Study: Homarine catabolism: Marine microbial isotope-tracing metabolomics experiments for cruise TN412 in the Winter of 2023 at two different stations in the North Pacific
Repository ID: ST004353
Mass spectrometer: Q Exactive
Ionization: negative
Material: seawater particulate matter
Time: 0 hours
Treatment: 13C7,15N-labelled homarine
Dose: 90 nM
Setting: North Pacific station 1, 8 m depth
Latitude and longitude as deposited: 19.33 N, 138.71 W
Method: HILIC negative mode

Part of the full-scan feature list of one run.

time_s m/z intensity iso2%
680 208.902 2.3e4 -
681 103.003 3.0e4 -
681 345.131 2.0e4 -
682 187.061 1.8e4 -
683 92.959 1.0e5 -
683 346.892 7.1e4 -
684 96.921 1.7e5 -
684 148.863 1.5e5 -
684 174.077 9.4e4 -
684 114.919 8.1e4 -
684 118.050 6.3e4 -
684 163.043 4.8e4 -
684 348.889 4.1e4 -
684 143.071 3.4e4 -
685 159.905 1.5e5 -
685 215.033 9.6e4 -
685 162.842 9.4e4 -
685 126.903 6.6e4 -
685 168.916 6.6e4 -
685 164.839 6.3e4 -
685 195.811 2.8e4 -
685 173.045 2.7e4 -
685 102.019 2.5e4 -
686 182.930 2.0e5 -
686 92.959 1.4e5 -
686 92.049 7.6e4 -
686 74.961 6.7e4 -
686 135.894 5.4e4 -
686 197.808 4.8e4 -
686 170.833 4.1e4 -
686 152.947 3.4e4 -
686 108.936 3.2e4 -
686 157.086 2.9e4 -
686 142.916 2.6e4 -
687 80.916 2.3e5 -
687 76.969 1.9e5 -
687 150.950 6.8e4 -
687 119.946 6.1e4 -
687 190.943 4.7e4 -
687 119.034 2.2e4 -
687 198.924 4.9e4 -
687 137.940 3.0e4 -
688 85.028 1.5e5 -
688 115.039 1.2e5 -
688 83.024 1.2e5 -
688 109.040 8.5e4 -
688 145.050 5.0e4 -
688 74.024 4.4e4 -
688 157.011 4.1e4 -
688 159.066 3.2e4 -
688 107.049 3.0e4 -
688 174.941 2.4e4 -
689 129.091 1.0e5 -
689 346.872 4.9e4 -
689 322.919 3.7e4 -
689 280.906 2.7e4 -
689 125.899 2.5e4 -
689 140.918 2.4e4 -
689 123.916 2.3e4 -
690 61.998 7.1e4 -
690 175.061 3.0e4 -
690 174.974 2.4e4 -
691 132.983 2.3e5 -
691 243.099 7.2e4 -
691 212.876 2.4e4 -
692 61.115 1.5e5 -
692 198.956 6.6e4 -
692 246.930 5.2e4 -
693 94.992 3.9e4 -
693 188.954 3.2e4 -
693 173.977 3.1e4 -
693 191.975 2.4e4 -
693 264.928 2.3e4 -
694 211.278 3.3e4 -
695 101.060 1.8e5 -
695 80.011 4.3e4 -
695 222.915 3.0e4 -
695 205.071 2.6e4 -
696 284.268 3.2e4 -
697 88.039 1.1e5 -
697 61.017 9.5e4 -
697 133.032 2.8e4 -
697 111.019 1.8e4 -
698 171.006 9.4e4 -
698 318.096 6.6e4 -
699 84.008 7.5e4 -
699 195.051 6.7e4 -
699 135.029 4.0e4 -
699 86.024 3.9e4 -
699 181.958 3.3e4 -
700 61.017 1.5e5 -
700 194.906 1.1e5 -
700 212.132 3.9e4 -
700 154.061 3.5e4 -
701 214.080 1.4e5 -
701 288.909 7.2e4 -
701 113.023 3.2e4 -
702 210.931 2.3e5 -
702 155.946 1.4e5 -
702 283.265 1.4e5 -
